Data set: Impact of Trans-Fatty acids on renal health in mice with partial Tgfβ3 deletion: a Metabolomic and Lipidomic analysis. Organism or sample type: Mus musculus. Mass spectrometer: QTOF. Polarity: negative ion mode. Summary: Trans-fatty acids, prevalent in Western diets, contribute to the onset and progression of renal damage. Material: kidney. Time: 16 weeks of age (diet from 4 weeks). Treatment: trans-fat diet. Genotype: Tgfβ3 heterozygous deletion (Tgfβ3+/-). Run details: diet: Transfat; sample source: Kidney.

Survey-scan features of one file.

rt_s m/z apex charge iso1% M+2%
1518 473.284 1.3e3 - - -
1519 290.985 9.8e2 - - -
1520 181.992 9.8e2 - - -
1521 305.861 1.6e3 - - -
1521 233.937 1.2e3 - - -
1521 248.884 1.2e3 - - -
1521 84.939 1.0e3 - - -
1523 291.884 1.3e3 - - -
1523 342.852 9.5e2 - - -
1524 56.944 1.1e3 - - -
1525 100.953 3.6e3 - - -
1525 116.986 1.1e3 - - -
1525 184.920 9.7e2 - - -
1526 373.954 2.2e3 - - -
1526 254.934 1.4e3 - - -
1526 296.990 9.7e2 - - -
1527 375.951 1.2e3 - - -
1527 233.930 1.1e3 - - -
1528 201.894 1.1e3 - - -
1528 321.897 9.6e2 - - -
1530 303.882 1.3e3 - - -
1531 110.980 1.9e3 - - -
1531 398.884 1.2e3 - - -
1531 404.978 1.0e3 - - -
1532 336.865 2.3e3 - - -
1532 185.924 1.1e3 - - -
1533 288.936 3.7e3 - - -
1533 250.982 1.0e3 - - -
1533 404.847 9.6e2 - - -
1534 233.941 1.3e3 - - -
1534 688.954 9.4e2 - - -
1535 576.973 1.1e3 - - -
1535 56.964 1.0e3 - - -
1536 750.958 1.6e3 - - -
1536 376.927 1.1e3 - - -
1537 660.970 9.5e2 - - -
1538 354.980 1.1e3 - - -
1539 626.970 1.1e3 - - -
1539 610.974 9.5e2 - - -
1539 474.192 9.4e2 - - -
1540 94.917 2.5e3 - - -
1540 166.923 1.4e3 - - -
1540 236.929 1.3e3 - - -
1540 344.863 1.1e3 - - -
1541 305.865 1.8e3 - - -
1541 598.851 1.3e3 - - -
1541 225.897 1.2e3 - - -
1541 462.977 1.1e3 - - -
1541 200.987 9.6e2 - - -
1542 327.184 9.7e2 - - -
1543 129.867 2.8e3 - - -
1543 97.946 1.2e3 - - -
1544 116.986 1.5e3 - - -
1544 647.793 9.5e2 - - -
1545 335.862 1.0e3 - - -
1545 166.866 9.8e2 - - -
1545 143.949 9.7e2 - - -
1546 151.894 1.0e3 - - -
1547 164.837 1.1e3 - - -
1547 340.985 9.7e2 - - -
1548 254.936 1.7e3 - - -
1548 539.896 1.0e3 - - -
1548 175.910 9.8e2 - - -
1549 365.889 1.1e3 - - -
1550 373.954 2.4e3 1 31 50
1550 781.953 1.5e3 - - -
1550 459.001 1.4e3 - - -
1550 328.955 1.2e3 - - -
1551 398.882 1.2e3 - - -
1551 171.875 1.1e3 - - -
1551 738.951 1.0e3 - - -
1553 336.864 2.8e3 - - -
1553 233.946 1.2e3 - - -
1553 196.921 1.0e3 - - -
1555 337.205 1.2e3 - - -
1555 147.893 1.2e3 - - -
1555 123.005 1.0e3 - - -
1556 100.953 3.5e3 - - -
1556 592.835 1.3e3 - - -
1556 842.947 1.1e3 - - -
1557 297.902 9.8e2 - - -
1557 500.975 9.6e2 - - -
1558 201.894 9.9e2 - - -
1559 226.966 3.0e3 - - -
1559 397.226 1.0e3 - - -
1559 526.849 9.6e2 - - -
1560 90.905 3.1e3 - - -
1560 468.831 1.4e3 - - -
1560 560.977 1.3e3 - - -
1560 812.949 1.1e3 - - -
1560 688.958 9.5e2 - - -
1560 806.970 9.5e2 - - -
1561 676.793 1.2e3 - - -
1561 250.982 1.1e3 - - -
1562 421.841 1.6e3 - - -
1562 175.910 9.4e2 - - -
1563 258.982 1.3e3 - - -
1563 460.985 1.0e3 - - -
1563 171.875 1.0e3 - - -
1563 89.918 9.7e2 - - -
1564 134.988 1.5e3 - - -
1564 312.172 1.2e3 - - -
1564 924.936 1.1e3 - - -
1564 94.995 1.0e3 - - -
1564 162.933 9.5e2 - - -
1565 250.941 1.1e3 - - -
1565 390.874 1.1e3 - - -
1565 831.950 1.1e3 - - -
1566 219.951 1.5e3 - - -
1566 576.861 1.1e3 - - -
1567 270.978 1.0e3 - - -
1569 291.884 1.3e3 - - -
1570 336.877 1.9e3 - - -
1570 459.001 1.1e3 - - -
1570 371.901 1.1e3 - - -
1571 602.794 1.1e3 - - -
1571 533.020 1.0e3 - - -
1571 754.075 1.0e3 - - -
1572 254.933 1.9e3 - - -
1572 355.028 1.0e3 - - -
1574 373.953 3.2e3 - - -
1574 375.951 1.6e3 - - -
1574 248.883 1.2e3 - - -
1574 881.946 1.1e3 - - -
1574 404.857 9.6e2 - - -
1575 305.863 1.6e3 - - -
1575 328.956 1.4e3 - - -
1575 447.974 1.1e3 - - -
1575 267.934 1.0e3 - - -
1575 392.888 9.9e2 - - -
1576 190.888 1.1e3 - - -
1576 152.898 1.0e3 - - -
1576 342.851 1.0e3 - - -
1578 113.942 1.0e3 - - -
1578 378.981 9.5e2 - - -
1579 523.778 1.0e3 - - -
1580 260.916 1.4e3 - - -
1581 138.907 2.6e3 - - -
1581 728.807 1.1e3 - - -
1581 351.906 1.0e3 - - -
1581 560.978 9.9e2 - - -
1582 404.975 9.8e2 - - -
1583 143.938 2.0e3 - - -
1583 172.909 1.4e3 - - -
1583 233.945 1.1e3 - - -
1583 56.964 1.0e3 - - -
1583 124.934 1.0e3 - - -
1584 219.951 1.4e3 - - -
1584 303.861 1.2e3 - - -
1585 335.862 1.3e3 - - -
1585 950.945 1.2e3 - - -
1585 270.977 1.0e3 - - -
1585 257.921 9.6e2 - - -
1585 474.979 9.6e2 - - -
1586 276.898 1.2e3 - - -
1586 453.788 1.2e3 - - -
1586 123.005 1.1e3 - - -
1586 874.941 1.1e3 - - -
1586 325.905 1.1e3 - - -
1586 474.191 1.0e3 - - -
1586 579.808 1.0e3 - - -
1587 336.860 2.7e3 - - -
1588 336.877 1.7e3 - - -
1588 117.936 1.4e3 - - -
1588 154.991 1.3e3 - - -
1588 256.892 9.8e2 - - -
1589 712.958 1.5e3 - - -
1589 398.883 1.0e3 - - -
1589 644.848 9.8e2 - - -
1590 480.814 1.0e3 - - -
1590 162.933 1.0e3 - - -
1590 290.986 1.0e3 - - -
1590 624.961 1.0e3 - - -
1590 308.906 9.9e2 - - -
1590 738.767 9.8e2 - - -
1592 175.910 1.2e3 - - -
1592 418.847 1.0e3 - - -
1593 166.866 1.3e3 - - -
1593 321.893 1.2e3 - - -
1593 533.021 1.0e3 - - -
1594 141.889 1.3e3 - - -
1594 224.907 9.7e2 - - -
1596 459.002 1.1e3 - - -
1597 328.956 1.7e3 - - -
1597 355.028 1.1e3 - - -
1598 373.954 3.0e3 1 36 54
1598 447.974 1.0e3 - - -
1599 404.855 1.0e3 - - -
1599 194.897 9.9e2 - - -
1600 336.859 2.5e3 - - -
1600 480.879 9.9e2 - - -
1601 257.919 1.0e3 - - -
1601 184.889 1.0e3 - - -
1603 340.204 1.1e3 - - -
1603 88.933 1.0e3 - - -
1603 137.873 1.0e3 - - -
1604 344.979 1.1e3 - - -
1604 974.932 1.1e3 - - -
1604 478.825 1.0e3 - - -
1605 99.946 2.7e3 - - -
